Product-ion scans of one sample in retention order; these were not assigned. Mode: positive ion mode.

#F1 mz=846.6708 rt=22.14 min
# STRONG (> 50 %)
184.0740
# MEDIUM (15–50 %)
787.5629
# WEAK (≤ 15 %)
146.9819 663.5741 204.0125 301.2726 216.8942 302.9592 441.9392 473.3892 125.0002 398.8856 153.8827 384.1483

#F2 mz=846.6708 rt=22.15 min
# STRONG (> 50 %)
788.6786 787.6271
# WEAK (≤ 15 %)
837.4583 816.4387 184.0895 817.3714 530.4177 663.6464 789.3685 829.1358 807.4411 506.3529 575.5875

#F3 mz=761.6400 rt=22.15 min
# STRONG (> 50 %)
184.0288
# MEDIUM (15–50 %)
185.0641
# WEAK (≤ 15 %)
743.6853 186.0223 742.6833

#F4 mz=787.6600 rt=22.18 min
# STRONG (> 50 %)
184.0872
# MEDIUM (15–50 %)
185.0489 769.8225
# WEAK (≤ 15 %)
768.8306 186.0668

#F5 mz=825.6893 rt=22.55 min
# STRONG (> 50 %)
184.0583
# MEDIUM (15–50 %)
766.6478
# WEAK (≤ 15 %)
765.6984 807.7290 185.0243 825.6830 796.3751 795.5530 642.6861

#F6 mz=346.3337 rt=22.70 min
# STRONG (> 50 %)
272.3277 254.2790
# MEDIUM (15–50 %)
135.1473 121.0944
# WEAK (≤ 15 %)
149.1534 81.0917 107.0741 163.1613 111.1416 109.0957 93.1264 96.1013 290.3164 136.0978

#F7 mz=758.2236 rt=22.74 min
# STRONG (> 50 %)
281.0520 184.0740 299.0627 341.0191 149.0454 415.0381 359.0296 355.0712 221.0852
# MEDIUM (15–50 %)
225.0438 429.0901 344.9778 239.0957
# WEAK (≤ 15 %)
285.0106

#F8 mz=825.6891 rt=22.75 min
# STRONG (> 50 %)
184.0890
# MEDIUM (15–50 %)
766.7152 807.8054
# WEAK (≤ 15 %)
765.7513 642.7099 185.0367 764.9654

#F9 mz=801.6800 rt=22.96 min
# STRONG (> 50 %)
184.0988
# WEAK (≤ 15 %)
782.7322 185.0172 783.7475

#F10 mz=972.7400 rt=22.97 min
# STRONG (> 50 %)
954.8146 630.6725
# WEAK (≤ 15 %)
648.6440 546.4600 912.6462 810.8149 792.8041

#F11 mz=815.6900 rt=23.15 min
# STRONG (> 50 %)
184.0328
# MEDIUM (15–50 %)
797.7739 185.0687
# WEAK (≤ 15 %)
186.1488 796.8250

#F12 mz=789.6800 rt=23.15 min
# STRONG (> 50 %)
184.1033
# MEDIUM (15–50 %)
184.9876 770.7073
# WEAK (≤ 15 %)
771.7070 186.0178

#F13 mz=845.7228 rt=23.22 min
# STRONG (> 50 %)
836.4507
# MEDIUM (15–50 %)
837.2477 630.6268 816.0064 827.7195 530.9749 530.0786 631.7028 184.0349
# WEAK (≤ 15 %)
521.0083 806.8224 607.4469 662.5439 814.9574

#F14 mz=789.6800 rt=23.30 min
# STRONG (> 50 %)
184.0442
# MEDIUM (15–50 %)
185.0554
# WEAK (≤ 15 %)
770.7191 771.7711 186.0791

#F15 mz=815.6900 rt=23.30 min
# STRONG (> 50 %)
184.0533
# MEDIUM (15–50 %)
797.7598 185.0459
# WEAK (≤ 15 %)
186.0267 796.8708 691.7235

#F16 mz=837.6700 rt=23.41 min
# STRONG (> 50 %)
654.6088 778.6017
# MEDIUM (15–50 %)
653.6057 777.5980 837.6763
# WEAK (≤ 15 %)
652.6019 146.9823 632.6277

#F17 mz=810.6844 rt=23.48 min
# STRONG (> 50 %)
184.0739 626.5852 627.5898
# MEDIUM (15–50 %)
751.5828 750.5799
# WEAK (≤ 15 %)
146.9823 264.2698 185.0778 278.2852 262.2540 125.0001 263.2571 283.2637 104.1072

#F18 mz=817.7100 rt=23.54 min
# STRONG (> 50 %)
184.0179
# MEDIUM (15–50 %)
185.0685
# WEAK (≤ 15 %)
799.8728 186.1375 774.6716 787.6597 798.7867 788.8574 757.7723 758.7417

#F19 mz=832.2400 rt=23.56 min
# STRONG (> 50 %)
355.0711 184.0739
# MEDIUM (15–50 %)
221.0852 281.0519 299.0627 415.0377
# WEAK (≤ 15 %)
341.0190 149.0453 359.0295 239.0954 225.0439 429.0901 285.0107 185.0776

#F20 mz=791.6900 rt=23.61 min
# STRONG (> 50 %)
184.0604
# MEDIUM (15–50 %)
666.7101 667.6891 185.0746
# WEAK (≤ 15 %)
772.7917 773.7637 186.0582

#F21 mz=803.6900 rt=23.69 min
# STRONG (> 50 %)
184.0808
# MEDIUM (15–50 %)
784.7032 185.0330
# WEAK (≤ 15 %)
785.7254 186.0417

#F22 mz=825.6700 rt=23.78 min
# STRONG (> 50 %)
642.6088 766.6005
# MEDIUM (15–50 %)
641.6058 765.5984 146.9822
# WEAK (≤ 15 %)
640.6022 825.6814 620.6248 602.6160

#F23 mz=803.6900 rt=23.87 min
# STRONG (> 50 %)
184.0573
# WEAK (≤ 15 %)
784.8008 185.0418 785.7778

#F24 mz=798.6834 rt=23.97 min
# STRONG (> 50 %)
184.0739
# WEAK (≤ 15 %)
264.2692 185.0775 278.2850 125.0003 615.6292

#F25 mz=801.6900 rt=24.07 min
# STRONG (> 50 %)
184.0277
# MEDIUM (15–50 %)
783.7288
# WEAK (≤ 15 %)
782.6876

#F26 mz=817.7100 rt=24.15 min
# STRONG (> 50 %)
184.0083
# MEDIUM (15–50 %)
185.0356 799.7988
# WEAK (≤ 15 %)
186.0684 798.9185

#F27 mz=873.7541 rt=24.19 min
# STRONG (> 50 %)
873.7463
# MEDIUM (15–50 %)
837.7731 856.0913 635.5317 690.0294 855.3500 856.9342 690.6553 844.5601 838.8876 814.7593
# WEAK (≤ 15 %)
815.8904 854.5115 599.4671

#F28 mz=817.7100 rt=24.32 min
# STRONG (> 50 %)
184.0573
# MEDIUM (15–50 %)
799.7769 185.0755
# WEAK (≤ 15 %)
186.0170

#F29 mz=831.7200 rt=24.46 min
# STRONG (> 50 %)
184.0612
# MEDIUM (15–50 %)
813.8597 185.0599
# WEAK (≤ 15 %)
186.1326 813.0528

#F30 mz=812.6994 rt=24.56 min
# STRONG (> 50 %)
184.0740
# WEAK (≤ 15 %)
185.0777 125.0003 339.2907 278.2844 753.7494 264.2693

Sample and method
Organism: Homo sapiens
Acquired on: LTQ Velos ETD
Material: blood plasma
Method: LC-MS/MS lipidomics positive mode
Clinical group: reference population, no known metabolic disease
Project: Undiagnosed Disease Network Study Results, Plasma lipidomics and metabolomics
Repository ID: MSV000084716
